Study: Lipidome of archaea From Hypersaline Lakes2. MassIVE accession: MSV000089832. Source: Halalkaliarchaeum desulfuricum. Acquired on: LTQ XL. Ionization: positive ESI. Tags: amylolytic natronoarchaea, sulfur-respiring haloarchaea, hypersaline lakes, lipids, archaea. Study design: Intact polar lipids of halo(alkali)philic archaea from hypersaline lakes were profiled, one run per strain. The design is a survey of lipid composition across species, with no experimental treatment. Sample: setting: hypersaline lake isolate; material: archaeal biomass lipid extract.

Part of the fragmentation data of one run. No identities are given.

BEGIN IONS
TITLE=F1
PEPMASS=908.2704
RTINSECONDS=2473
305.1729 34
323.1595 53
341.0568 999
342.1128 48
607.6972 46
614.9763 753
616.0332 118
617.5286 35
635.9161 38
863.2706 40
871.6440 37
873.6232 49
887.8052 103
888.6242 128
889.2870 254
890.5336 63
891.6306 53
905.8167 109
END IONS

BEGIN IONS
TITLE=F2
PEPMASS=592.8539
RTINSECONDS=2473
177.2216 27
221.2435 36
251.8116 45
295.7788 65
317.8300 35
355.0005 29
355.9590 38
383.3378 27
398.9184 43
450.4489 43
459.1054 359
460.0804 29
540.2342 36
562.2429 38
575.7748 28
583.9818 999
584.7410 789
585.5939 78
END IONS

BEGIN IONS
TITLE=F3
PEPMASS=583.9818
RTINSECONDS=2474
133.1457 107
199.1395 80
221.2025 179
229.8051 234
243.2188 86
273.8320 148
295.7258 112
309.3230 84
339.2816 90
354.8429 106
376.9188 131
383.2063 73
399.0373 100
450.4420 444
458.8130 999
459.5195 400
540.1498 82
561.9661 128
END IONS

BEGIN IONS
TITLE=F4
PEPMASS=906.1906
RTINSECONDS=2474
249.2115 154
250.2069 24
251.0377 28
341.1548 33
605.8340 23
871.6816 439
872.7236 91
885.6242 999
886.6913 238
887.6130 63
888.6626 33
903.8052 57
END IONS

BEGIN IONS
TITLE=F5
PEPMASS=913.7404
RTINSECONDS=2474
271.1569 35
363.1077 625
364.0729 46
637.3312 999
638.4167 247
639.4492 451
640.4716 99
895.5856 37
END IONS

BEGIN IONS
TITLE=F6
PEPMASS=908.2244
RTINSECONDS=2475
249.0679 22
305.1439 21
323.1050 59
341.0811 999
342.1603 76
607.7584 47
614.2482 91
615.0352 574
616.1268 145
635.5948 21
873.7278 25
887.6242 86
888.2243 24
889.0504 319
890.4037 40
905.8292 84
END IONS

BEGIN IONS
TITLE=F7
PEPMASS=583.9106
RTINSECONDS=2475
177.1760 108
199.2085 74
207.8389 82
221.1506 184
243.2492 54
265.3240 73
273.6984 130
339.3319 84
354.7698 90
377.0180 91
398.7319 111
421.0549 49
450.3531 271
451.0352 119
459.0094 999
540.0340 137
562.0108 70
562.6782 58
END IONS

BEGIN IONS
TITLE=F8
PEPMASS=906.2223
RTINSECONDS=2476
249.1212 116
250.0816 43
251.0072 29
340.9948 68
603.5718 30
604.6226 35
605.6396 27
614.5720 26
735.5692 23
871.6310 373
872.6612 106
885.6335 999
886.6370 271
887.7260 69
888.7120 20
903.7430 46
END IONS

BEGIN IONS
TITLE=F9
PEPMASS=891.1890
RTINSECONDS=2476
249.0554 307
291.2345 126
305.1702 272
309.0964 112
323.2003 324
341.1772 999
551.6269 263
617.3350 698
643.6385 183
705.8735 131
859.6476 213
870.6050 97
871.8108 159
873.1679 315
873.7805 762
874.6892 120
888.7320 120
889.6402 133
END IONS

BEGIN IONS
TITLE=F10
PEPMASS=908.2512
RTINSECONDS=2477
249.1491 35
305.1412 27
323.0317 57
341.1346 999
342.2285 79
607.8184 29
614.3920 126
615.0609 515
616.0727 175
873.4059 28
887.6599 56
889.0222 264
890.0015 95
890.8294 33
891.7578 21
905.8882 51
END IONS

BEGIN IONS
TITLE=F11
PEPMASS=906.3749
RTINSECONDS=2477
249.0495 138
250.0808 36
251.1247 28
341.1777 102
604.6157 25
605.6661 21
615.1172 102
871.6477 456
872.8047 88
885.6912 999
886.7195 283
887.7358 107
888.8223 50
903.7034 39
END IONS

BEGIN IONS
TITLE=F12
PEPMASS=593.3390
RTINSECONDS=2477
221.1856 24
251.8050 31
273.8201 42
295.8104 27
354.9748 22
398.9106 35
459.0875 240
459.9167 27
540.1500 32
562.3142 23
575.5995 30
583.9354 999
584.6938 820
585.6578 111
END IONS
